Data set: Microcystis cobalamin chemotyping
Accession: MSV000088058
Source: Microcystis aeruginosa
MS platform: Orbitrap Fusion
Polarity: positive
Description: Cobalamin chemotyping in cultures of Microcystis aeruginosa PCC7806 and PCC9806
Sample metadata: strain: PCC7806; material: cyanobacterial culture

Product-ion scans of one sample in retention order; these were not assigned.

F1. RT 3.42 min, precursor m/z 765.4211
#1 (59.0498 9)
#2 (70.0654 4)
#3 (75.0445 26)
#4 (97.0650 13)
#5 (99.0442 71)
#6 (101.0603 6)
#7 (102.9732 4)
#8 (113.0600 5)
#9 (122.1592 4)
#10 (125.0596 8)
#11 (145.0855 16)
#12 (157.0854 27)
#13 (187.1073 100)
#14 (189.1119 18)
#15 (221.1132 13)
#16 (294.9228 5)
#17 (301.1379 16)
#18 (313.1381 7)
#19 (327.1532 7)
#20 (391.2064 67)
#21 (409.2176 69)
#22 (451.4861 5)

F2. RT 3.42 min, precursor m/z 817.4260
#1 (59.0498 18)
#2 (71.0497 4)
#3 (75.0445 41)
#4 (97.0650 11)
#5 (99.0443 100)
#6 (101.0598 9)
#7 (113.0598 14)
#8 (125.0597 13)
#9 (129.0908 11)
#10 (145.0856 28)
#11 (157.0856 35)
#12 (164.0707 4)
#13 (189.1117 33)
#14 (221.1126 13)
#15 (269.1119 6)
#16 (301.1387 25)
#17 (313.1384 11)
#18 (327.1543 8)
#19 (359.1804 5)
#20 (377.1904 6)
#21 (391.2063 80)
#22 (409.2170 76)

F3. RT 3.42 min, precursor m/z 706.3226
#1 (59.0497 5)
#2 (60.8916 4)
#3 (75.0445 13)
#4 (99.0443 31)
#5 (125.0596 5)
#6 (145.0851 8)
#7 (152.0564 89)
#8 (157.0855 12)
#9 (166.0720 100)
#10 (189.1115 11)
#11 (239.0682 5)
#12 (281.1492 4)
#13 (298.1122 9)
#14 (301.1388 12)
#15 (351.6987 4)
#16 (391.2068 19)
#17 (409.2168 15)
#18 (480.4874 5)

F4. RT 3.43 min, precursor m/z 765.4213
#1 (59.0498 13)
#2 (70.0657 11)
#3 (75.0446 19)
#4 (97.0647 6)
#5 (99.0443 72)
#6 (101.0599 7)
#7 (113.0598 10)
#8 (125.0012 5)
#9 (125.0594 9)
#10 (145.0853 21)
#11 (157.0861 28)
#12 (187.1075 100)
#13 (189.1117 26)
#14 (221.1130 5)
#15 (269.1117 8)
#16 (301.1383 20)
#17 (327.1554 10)
#18 (357.2134 7)
#19 (377.1899 7)
#20 (391.2067 67)
#21 (409.2168 76)
#22 (514.1610 6)

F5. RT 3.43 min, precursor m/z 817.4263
#1 (59.0498 23)
#2 (75.0447 45)
#3 (97.0650 14)
#4 (99.0443 100)
#5 (101.0596 7)
#6 (113.0600 13)
#7 (125.0597 14)
#8 (129.0909 10)
#9 (145.0854 28)
#10 (157.0856 43)
#11 (189.1115 35)
#12 (221.1118 12)
#13 (245.9675 6)
#14 (269.1133 7)
#15 (277.1357 7)
#16 (301.1391 22)
#17 (313.1385 13)
#18 (327.1539 9)
#19 (359.1790 6)
#20 (377.1914 10)
#21 (391.2065 73)
#22 (409.2164 79)

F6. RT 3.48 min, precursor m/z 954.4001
#1 (81.0339 14)
#2 (85.0286 16)
#3 (97.0287 17)
#4 (99.0438 13)
#5 (111.0440 29)
#6 (117.0544 9)
#7 (125.0596 100)
#8 (127.0752 17)
#9 (139.0390 20)
#10 (143.0701 17)
#11 (153.0538 10)
#12 (171.0647 76)
#13 (177.0761 14)
#14 (185.0802 36)
#15 (189.0754 41)
#16 (203.0909 22)
#17 (231.0853 42)
#18 (245.1013 17)
#19 (263.1123 37)
#20 (291.1079 15)
#21 (335.9278 29)
#22 (746.2798 9)

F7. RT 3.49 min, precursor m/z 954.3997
#1 (81.0338 12)
#2 (85.0288 18)
#3 (97.0286 14)
#4 (99.0444 10)
#5 (111.0442 24)
#6 (125.0596 100)
#7 (127.0752 19)
#8 (139.0386 18)
#9 (141.0546 12)
#10 (143.0701 17)
#11 (145.0491 14)
#12 (153.0545 15)
#13 (171.0648 91)
#14 (177.0753 16)
#15 (185.0805 38)
#16 (189.0755 42)
#17 (203.0910 25)
#18 (231.0853 37)
#19 (245.1008 19)
#20 (263.1119 52)
#21 (273.0958 12)
#22 (291.1065 13)

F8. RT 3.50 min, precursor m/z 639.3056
#1 (272.1330 3)
#2 (320.9027 3)
#3 (335.8537 12)
#4 (424.8671 5)
#5 (550.2550 4)
#6 (568.2676 17)
#7 (621.2933 4)
#8 (639.3057 100)

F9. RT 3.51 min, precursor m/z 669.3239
#1 (69.9951 5)
#2 (74.8838 4)
#3 (140.1060 24)
#4 (141.0762 5)
#5 (185.1283 8)
#6 (335.8824 12)
#7 (335.9218 12)
#8 (607.3242 12)
#9 (651.3120 31)
#10 (669.3245 100)

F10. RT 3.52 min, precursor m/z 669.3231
#1 (57.0014 4)
#2 (140.1067 20)
#3 (173.8143 5)
#4 (185.1283 6)
#5 (204.0449 5)
#6 (221.1649 5)
#7 (335.8734 9)
#8 (335.9093 12)
#9 (335.9608 8)
#10 (336.0282 7)
#11 (424.9853 6)
#12 (607.3246 9)
#13 (651.3112 31)
#14 (669.3244 100)

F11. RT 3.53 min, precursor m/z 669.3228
#1 (50.0487 2)
#2 (52.9203 2)
#3 (59.9881 2)
#4 (103.9816 3)
#5 (140.1067 27)
#6 (185.1289 6)
#7 (217.1857 3)
#8 (251.1380 3)
#9 (296.6777 3)
#10 (315.0407 3)
#11 (449.1855 3)
#12 (509.2520 3)
#13 (595.2730 3)
#14 (607.3250 13)
#15 (633.3013 3)
#16 (651.3127 33)
#17 (669.3229 100)

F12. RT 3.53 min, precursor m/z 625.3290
#1 (70.0657 16)
#2 (82.9210 6)
#3 (155.0818 11)
#4 (169.0964 6)
#5 (172.1074 8)
#6 (187.1069 43)
#7 (225.0416 5)
#8 (226.1182 52)
#9 (239.0954 5)
#10 (243.1446 8)
#11 (258.1449 15)
#12 (269.1605 19)
#13 (297.1552 100)
#14 (335.8796 8)
#15 (335.9177 13)
#16 (340.1967 12)
#17 (368.1916 32)
#18 (394.2058 9)
#19 (411.2354 13)
#20 (439.2292 71)
#21 (483.2552 57)
#22 (625.3252 5)
